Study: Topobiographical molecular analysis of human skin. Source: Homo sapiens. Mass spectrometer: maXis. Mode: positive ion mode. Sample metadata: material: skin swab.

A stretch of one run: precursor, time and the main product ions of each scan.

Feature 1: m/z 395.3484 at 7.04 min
105.0688 22
133.0992 35
145.0984 28
147.1152 28
159.1143 45
193.1882 16
195.1203 100
199.1472 20
377.3228 55
378.3270 22

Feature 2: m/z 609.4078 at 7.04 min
105.0316 47
106.0366 42
133.0859 60
163.0736 100
177.1081 41
221.1082 35
365.1362 47
395.3607 97
429.3704 35
600.9265 44

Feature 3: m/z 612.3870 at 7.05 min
155.0706 15
337.1032 31
395.3662 63
396.3698 41
429.3692 17
471.3494 18
600.9206 33
609.4323 100
609.9362 95
610.4378 87

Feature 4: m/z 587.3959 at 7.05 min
102.0643 43
133.0832 37
337.0980 57
365.1267 38
578.9113 100
579.3664 28
579.4089 45
579.9149 46
581.3888 51
585.3740 29

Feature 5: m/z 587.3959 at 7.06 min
144.0756 55
177.1120 100
221.1309 58
365.1382 64
540.7526 55
557.8954 51
579.4039 65
579.9089 80
581.3823 67
581.7088 51

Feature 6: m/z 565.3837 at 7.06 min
177.1125 16
251.1277 15
289.1598 18
333.1827 16
549.3877 17
556.8950 100
557.3952 32
557.9033 41
558.3981 22
559.3708 35

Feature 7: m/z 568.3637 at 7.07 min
133.0829 11
377.2116 10
472.2821 10
556.8970 43
557.3954 23
559.3748 30
559.8695 13
565.4066 100
565.9097 99
566.4111 57

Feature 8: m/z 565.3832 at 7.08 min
124.0798 35
133.0841 44
169.1208 19
187.0260 17
464.2670 18
556.8946 100
557.3943 70
559.3730 50
559.8728 51
562.3809 24

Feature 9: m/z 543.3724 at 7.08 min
133.0838 31
241.2426 14
289.1655 12
333.1914 17
337.1017 13
534.8820 100
535.3846 41
535.8912 16
537.3576 41
537.8580 28

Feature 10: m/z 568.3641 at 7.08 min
133.0846 26
329.3010 19
461.2646 20
556.8923 51
557.3963 36
557.5339 20
559.3789 31
565.4097 100
565.9117 99
566.4102 55

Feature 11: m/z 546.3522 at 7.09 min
337.1088 21
436.7635 13
534.8813 51
535.3821 52
535.8836 38
537.3625 34
537.8553 25
543.3951 100
543.8992 86
544.4020 68

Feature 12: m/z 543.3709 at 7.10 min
133.0845 26
215.1395 16
498.4840 16
534.8809 100
535.3862 40
535.8889 25
536.8898 14
537.3618 17
537.8560 18
538.3605 15

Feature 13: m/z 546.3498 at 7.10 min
133.0831 11
337.0976 20
534.8829 39
535.3847 46
537.3574 19
537.8625 31
538.3713 14
543.3945 100
543.8980 85
544.3997 27

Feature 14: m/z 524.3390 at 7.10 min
133.0834 36
417.2299 18
512.8710 75
513.3717 70
515.3478 43
521.2144 46
521.3810 100
521.8838 91
522.2163 24
522.3859 43

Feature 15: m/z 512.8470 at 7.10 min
177.0902 98
221.1414 62
265.1552 65
306.2521 65
333.1892 69
406.2423 85
414.7562 73
415.2658 100
475.3708 71
504.8489 90

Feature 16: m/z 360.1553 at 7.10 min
105.0316 29
106.0356 8
163.0740 100
164.0757 13

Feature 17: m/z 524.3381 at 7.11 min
133.0834 24
512.8699 38
513.3655 57
513.8649 22
515.3460 23
515.8549 25
521.2119 29
521.3807 100
521.8829 76
522.3864 47

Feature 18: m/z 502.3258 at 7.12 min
133.0822 23
285.2802 28
490.8521 84
491.3577 85
491.8561 56
493.3352 81
493.8369 41
499.3690 100
499.8712 47
500.3699 63

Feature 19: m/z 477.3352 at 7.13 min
133.0834 11
177.1079 12
254.1385 9
362.2195 10
468.8418 100
469.3451 52
469.8447 27
471.3190 53
471.8246 37
472.3250 10

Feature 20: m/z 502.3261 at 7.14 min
177.0918 23
298.2162 24
490.8535 58
491.3551 91
491.8579 48
493.3357 100
493.8437 32
499.3715 78
499.8736 51
500.3714 52

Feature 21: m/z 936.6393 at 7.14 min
133.0845 100
313.1729 57
416.1960 52
472.4896 52
744.6929 57
801.5396 55
847.6074 61
910.6014 55
919.6635 98
920.6989 55

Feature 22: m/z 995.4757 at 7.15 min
111.0421 23
177.0887 100
201.1085 63
273.1673 36
377.1928 44
401.2154 25
473.2724 36
577.3002 23
777.4006 23
801.4302 22

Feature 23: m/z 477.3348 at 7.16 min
134.0857 9
208.1346 11
370.7355 15
468.8436 100
469.3441 44
469.8461 24
470.3374 10
471.3216 61
471.8227 14
472.3266 12

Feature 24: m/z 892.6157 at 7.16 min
133.0853 27
177.1091 30
221.1334 29
285.2766 42
329.3007 26
486.2665 21
599.2163 21
875.6210 100
876.6351 49
889.4573 23

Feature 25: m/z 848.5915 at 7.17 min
133.0845 28
177.1106 18
221.1349 19
265.1595 18
285.2780 14
329.3013 22
397.2377 14
831.5984 100
832.6124 35
833.6148 17

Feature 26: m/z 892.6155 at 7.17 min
133.0840 40
209.0794 35
282.2779 37
322.8589 36
367.1200 33
572.7766 33
759.8141 37
875.6238 100
876.6443 56
890.4571 37

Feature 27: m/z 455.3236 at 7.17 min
141.1095 12
199.1199 14
325.2878 23
351.1967 15
438.3167 20
446.8294 66
447.3288 48
447.8319 18
449.3064 100
449.8088 55

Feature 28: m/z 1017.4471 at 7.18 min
105.0312 36
177.0886 100
201.1089 65
401.2166 31
441.2040 30
545.2401 44
546.2393 42
599.2793 36
696.3621 36
745.3365 58

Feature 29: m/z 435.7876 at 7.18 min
133.0855 11
232.1301 10
329.1854 14
424.8150 27
425.3171 30
425.8110 15
427.2951 100
427.7928 31
428.3005 18
433.8271 25

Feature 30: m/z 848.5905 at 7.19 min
133.0842 48
177.1070 34
267.1605 31
329.3031 45
353.2088 41
397.2402 36
831.6078 100
832.6038 88
833.6003 30
846.5719 36

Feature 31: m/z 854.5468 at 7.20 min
105.0311 100
115.0722 100
121.0982 73
221.1120 65
277.2499 81
315.1843 65
322.1092 70
589.4355 68
850.6332 100
851.6324 81

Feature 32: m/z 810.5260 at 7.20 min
375.2000 14
468.7934 16
541.1690 16
609.1516 16
789.5607 21
790.5826 20
806.6129 100
807.6129 49
808.6253 15
808.9758 18

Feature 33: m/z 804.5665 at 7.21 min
133.0856 10
177.1100 22
221.1377 8
265.1640 9
285.2760 13
329.3018 15
337.1031 9
787.5724 100
788.5789 37
789.5822 19

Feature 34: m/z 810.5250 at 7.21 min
107.0834 35
133.0976 42
203.0916 38
391.2478 42
467.2665 34
483.3534 35
761.5250 34
806.6034 52
807.4724 37
807.6099 100

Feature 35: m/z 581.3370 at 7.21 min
99.0054 53
209.1139 90
210.1214 76
216.1469 61
227.1391 55
351.6900 63
371.2245 100
396.1236 55
468.2426 66
520.9920 61

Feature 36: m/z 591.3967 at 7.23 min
135.1156 7
157.0990 5
411.3595 100
412.3622 35
413.3692 8
429.3695 15

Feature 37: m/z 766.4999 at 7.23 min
133.0884 27
436.2457 30
449.3019 35
450.2995 42
465.2360 29
480.1353 34
673.8175 28
762.5791 100
763.5845 56
764.5126 35

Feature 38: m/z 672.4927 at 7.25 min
133.0830 22
163.0733 15
177.1088 17
285.2764 14
309.1898 13
329.3008 22
460.2845 14
567.4455 13
655.4987 100
656.4994 68

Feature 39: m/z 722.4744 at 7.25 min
135.0936 30
143.0813 26
155.0929 25
177.1356 24
299.2059 24
337.1169 24
381.1122 26
718.5552 100
719.5576 64
720.5557 30

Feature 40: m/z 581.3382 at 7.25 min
113.0539 53
131.0526 62
177.0917 49
210.0954 49
274.1797 47
312.1674 47
412.7112 57
483.3683 100
545.3859 74
551.3359 49

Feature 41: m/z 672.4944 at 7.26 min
133.0836 30
177.1098 28
221.1374 14
285.2759 18
329.3033 9
353.2144 8
459.2757 20
655.4965 100
656.5011 50
657.5001 15

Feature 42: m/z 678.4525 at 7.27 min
337.1027 54
338.1042 14
339.1089 6
365.1342 100
366.1375 13

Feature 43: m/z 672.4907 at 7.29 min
133.0885 29
163.0733 54
221.1348 38
222.1419 27
285.2776 32
353.2112 41
365.1365 41
617.4428 34
655.4965 100
656.5036 63

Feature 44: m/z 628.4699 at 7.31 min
91.0551 17
133.0845 45
221.1462 37
329.3027 30
371.1422 18
379.1494 19
415.2467 36
611.4727 100
612.4755 27
613.4714 28

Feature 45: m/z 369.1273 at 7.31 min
105.0318 100
106.0328 15
123.0423 16
167.0048 16
177.0891 48
239.0534 15
257.0684 26
275.0755 19
361.0938 24
366.1410 49

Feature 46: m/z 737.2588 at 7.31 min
163.0741 65
177.0880 84
365.1380 100
377.1970 70
386.1366 70
594.1718 78
595.1808 78
705.5503 73
733.5371 86
735.4858 86

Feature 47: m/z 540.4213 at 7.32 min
133.0831 11
177.1103 14
221.1345 6
285.2772 12
327.1978 16
329.3035 8
369.1402 4
523.4177 100
524.4205 26
525.4246 6

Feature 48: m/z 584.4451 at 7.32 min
177.1080 30
221.1333 15
309.1817 12
329.3026 14
330.2959 12
371.2249 22
567.4448 81
568.4436 26
581.3632 100
582.3672 60

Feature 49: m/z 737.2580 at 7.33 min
118.0870 40
151.0735 47
176.1394 45
177.1091 42
271.1822 45
365.1319 57
456.1803 49
733.4451 42
733.9244 45
735.4819 100

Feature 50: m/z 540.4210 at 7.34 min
133.0836 18
177.1104 16
221.1359 7
241.2502 5
285.2747 13
327.1985 18
329.3032 6
523.4179 100
524.4188 31
525.4236 5

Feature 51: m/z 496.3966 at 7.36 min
133.0839 24
177.1095 14
221.1364 6
283.1729 18
285.2758 12
479.3911 100
480.3949 26
481.3957 6

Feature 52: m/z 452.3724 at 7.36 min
133.0831 20
151.0923 5
177.1092 14
221.1335 5
239.1464 36
285.2744 11
329.3044 5
435.3663 100
436.3700 30
437.3730 5

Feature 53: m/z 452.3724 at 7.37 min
133.0841 18
177.1101 10
195.1190 5
239.1462 34
285.2761 11
413.1830 4
435.3656 100
436.3668 18

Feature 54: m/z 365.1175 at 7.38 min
105.0331 15
107.0682 9
115.0028 9
133.0825 49
151.0949 100
164.0765 14
199.2368 10
243.0947 11
347.3133 77
348.3186 13

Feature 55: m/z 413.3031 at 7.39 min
177.0872 15
179.0034 11
192.1423 11
225.9122 11
253.1799 11
273.0282 100
292.0378 12
377.2379 12
385.3555 11
393.3476 18

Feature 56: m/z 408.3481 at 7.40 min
133.0848 16
152.0613 7
195.1203 54
196.1277 7
251.0444 100
252.0492 13
253.0514 7
329.3032 8
391.3382 73
392.3406 27

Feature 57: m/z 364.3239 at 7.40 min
125.1284 7
133.0843 22
134.0897 8
151.0938 100
152.0998 9
243.0965 15
263.0881 8
301.2177 6
347.3145 52
348.3115 15

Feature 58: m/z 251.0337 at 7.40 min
150.0489 39
152.0609 100
168.0521 43
207.0170 41
215.0245 41
229.0969 49
233.0386 67
234.0344 53
249.1478 37

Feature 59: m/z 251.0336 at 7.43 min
129.0190 36
152.0594 80
153.0657 73
157.0027 26
168.0521 26
173.8932 31
179.0007 31
179.0607 28
193.0058 27
233.0299 100

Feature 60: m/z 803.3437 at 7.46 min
213.1293 7
251.0440 25
252.0476 12
273.0280 16
276.1585 6
278.1942 6
365.1439 7
391.2032 10
413.1815 100
414.1834 23

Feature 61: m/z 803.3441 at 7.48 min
251.0449 16
252.0464 15
273.0217 8
343.1483 5
392.2065 6
413.1807 100
414.1848 38
415.1899 12
454.2098 5
487.4598 5

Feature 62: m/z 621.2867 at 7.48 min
123.0448 19
205.0826 20
205.1908 19
233.0782 100
249.1907 26
270.0409 20
337.0961 21
417.1875 31
619.4255 20
619.4691 26

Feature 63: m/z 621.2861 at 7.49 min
105.0309 26
117.0910 17
137.1348 18
157.0999 18
177.0324 18
202.1096 18
233.0746 100
399.1787 19
481.1545 22
617.7958 26

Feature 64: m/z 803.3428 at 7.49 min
251.0438 25
252.0476 15
283.2615 13
392.2067 18
413.1830 100
413.2687 9
414.1873 37
415.1930 8
431.1969 9
641.3938 7

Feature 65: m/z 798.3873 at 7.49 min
215.0258 5
251.0440 100
252.0473 16
253.0565 7
337.1093 4
391.2010 43
392.2042 16
409.2409 4
413.1838 11
414.1929 4

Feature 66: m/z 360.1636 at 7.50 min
105.0320 25
106.0359 4
163.0732 100
164.0751 14

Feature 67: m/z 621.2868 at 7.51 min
101.0595 31
105.0304 100
111.0436 53
131.0845 36
177.0891 46
233.0770 81
273.1798 33
403.2422 31
500.7486 38
617.7986 52

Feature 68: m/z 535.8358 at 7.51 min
133.0815 14
309.2764 100
310.2769 21
453.3921 16
457.3458 17
524.8695 34
525.3711 20
527.8458 21
533.3843 52
533.8855 38

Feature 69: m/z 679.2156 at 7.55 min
337.1028 49
338.1057 18
365.1333 100
366.1339 18
367.1415 5

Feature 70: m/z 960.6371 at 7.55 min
140.0040 7
203.1425 6
227.0941 7
271.8407 9
281.1766 7
309.2767 100
310.2772 22
311.2791 9
323.2876 7
446.2223 7

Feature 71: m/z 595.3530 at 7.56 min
105.0331 77
115.1136 68
141.1095 97
161.1299 82
256.1939 65
261.1855 79
401.2156 100
424.1181 77
458.8083 88
545.9058 82

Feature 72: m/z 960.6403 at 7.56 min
116.0584 15
121.0982 14
133.1021 15
135.1138 16
175.0434 16
214.9791 14
300.9346 15
309.2774 100
310.2772 27
365.1365 14

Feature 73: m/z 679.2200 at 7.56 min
337.1023 59
338.1050 20
339.1081 5
365.1328 100
366.1349 27
367.1366 5

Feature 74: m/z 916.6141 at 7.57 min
309.2746 100
310.2793 29
319.9323 18
321.9233 38
453.9430 23
545.9561 19
565.9567 45
675.9753 28
677.9706 38
789.9899 76

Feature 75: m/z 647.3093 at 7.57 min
97.0997 8
142.9362 16
239.0864 10
251.0489 9
283.1110 8
313.2514 8
337.1024 100
347.2446 11
527.3898 17
528.3908 9

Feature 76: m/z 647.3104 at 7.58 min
142.9339 11
221.0704 9
261.1070 10
329.1804 9
337.1020 100
338.1080 13
366.1415 18
527.3922 18
528.3947 15
543.3725 10

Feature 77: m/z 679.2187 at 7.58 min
337.1014 42
338.1045 9
365.1335 100
366.1371 24
367.1382 7

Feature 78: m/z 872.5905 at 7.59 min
133.0833 9
153.0618 7
265.1656 8
309.2751 100
310.2837 18
311.3003 10
344.2023 8
566.2430 11
855.6061 8
869.5285 10

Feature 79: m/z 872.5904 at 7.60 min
121.0960 10
133.0861 5
213.1263 5
309.2766 100
310.2784 29
349.8244 6
553.3357 6
683.4557 5
855.6044 11
856.5963 12

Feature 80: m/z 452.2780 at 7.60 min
101.0566 7
105.0325 18
123.0418 8
129.0573 6
177.0892 100
178.0927 11
313.2348 15
413.1870 10
414.1753 9
435.3656 9

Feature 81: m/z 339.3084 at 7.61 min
125.0944 5
135.1213 4
139.1115 6
154.1328 6
167.1403 5
261.2595 4
303.3012 9
321.3167 4
337.1017 100

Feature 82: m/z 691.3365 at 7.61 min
98.9322 19
135.1144 20
142.9330 21
195.0569 26
306.0782 20
329.2526 20
365.1399 65
571.4188 100
604.2347 21
675.3904 20

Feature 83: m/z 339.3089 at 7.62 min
163.0724 5
337.1024 100

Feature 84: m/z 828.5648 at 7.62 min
221.1310 7
309.2773 100
310.2806 32
311.2827 8
337.1006 9
365.1327 6
451.3185 7
811.5817 11
812.5659 15
825.9547 8

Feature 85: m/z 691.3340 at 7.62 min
105.0311 55
142.9362 35
177.0886 35
239.0813 88
287.1396 55
395.2769 68
417.2009 35
571.4161 100
676.3909 36
689.4670 41

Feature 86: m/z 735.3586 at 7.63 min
173.1259 29
265.1029 47
337.1006 37
345.0549 31
458.9617 30
615.4425 100
633.4459 40
634.4587 62
635.4624 47
733.4836 58

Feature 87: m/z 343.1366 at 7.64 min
91.0535 4
105.0318 41
106.0366 9
156.0972 6
163.0736 100
164.0768 17

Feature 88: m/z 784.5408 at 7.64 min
105.0372 9
309.2754 100
310.2796 26
311.2839 16
337.0999 9
353.2240 13
767.5507 27
781.4108 11
781.4676 46
782.4672 30

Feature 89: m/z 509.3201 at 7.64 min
177.0892 51
179.1790 33
239.2347 100
257.2498 40
268.8334 34
275.0891 31
368.2140 30
460.7968 39
507.3412 32
507.3622 44

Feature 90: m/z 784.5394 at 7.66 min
133.1305 17
309.3743 60
310.3770 22
337.2145 15
365.2509 21
441.3490 12
582.2144 12
767.7982 16
781.7173 100
782.7190 63

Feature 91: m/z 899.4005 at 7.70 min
105.0654 30
111.0766 9
123.0807 8
177.1450 100
178.1486 12
377.3131 60
378.3160 15
577.4812 41
578.4849 13
777.6473 12

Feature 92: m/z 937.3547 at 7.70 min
107.1165 85
115.1138 85
124.1157 96
162.1746 100
256.2115 93
267.1085 85
451.4192 100
477.4803 85
600.2242 93
701.5061 100

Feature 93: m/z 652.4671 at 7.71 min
309.2769 23
310.2804 6
337.1026 100
338.1056 23
339.1081 5
635.4758 5

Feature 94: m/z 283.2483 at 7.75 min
95.0824 54
97.0990 51
115.0753 57
123.1142 58
149.1293 100
153.1242 54
163.1440 60
191.1786 74
247.2388 98
265.2517 71

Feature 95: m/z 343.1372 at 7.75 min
105.0319 57
106.0354 8
111.0755 4
132.0834 5
163.0739 100
164.0768 20
165.0808 4
215.0346 5
339.2212 5
340.2487 6

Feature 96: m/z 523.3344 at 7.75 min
97.0606 13
109.1001 12
239.0982 14
245.1306 12
251.0963 12
271.2576 12
480.2963 12
485.3809 12
521.2133 100
521.3403 22

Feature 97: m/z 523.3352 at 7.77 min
105.0311 34
124.0809 21
125.0973 21
175.1092 19
199.1414 24
247.1423 21
309.2778 48
310.2796 35
354.2148 19
521.2125 100

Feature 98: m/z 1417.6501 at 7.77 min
177.0887 81
201.1112 68
255.1513 54
377.2006 46
401.2138 45
695.3608 46
1412.7637 51
1413.7588 100
1414.7550 90
1415.7732 43

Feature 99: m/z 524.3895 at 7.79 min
113.0602 22
133.0883 20
177.1117 22
193.1190 27
283.1726 33
479.3892 59
480.3952 64
521.2120 100
521.3430 83
522.2209 75

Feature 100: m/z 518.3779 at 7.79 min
135.0811 9
177.0883 25
178.0937 12
227.1255 89
245.1364 100
246.1360 11
313.2699 80
314.2744 20
337.1012 9
483.3667 75
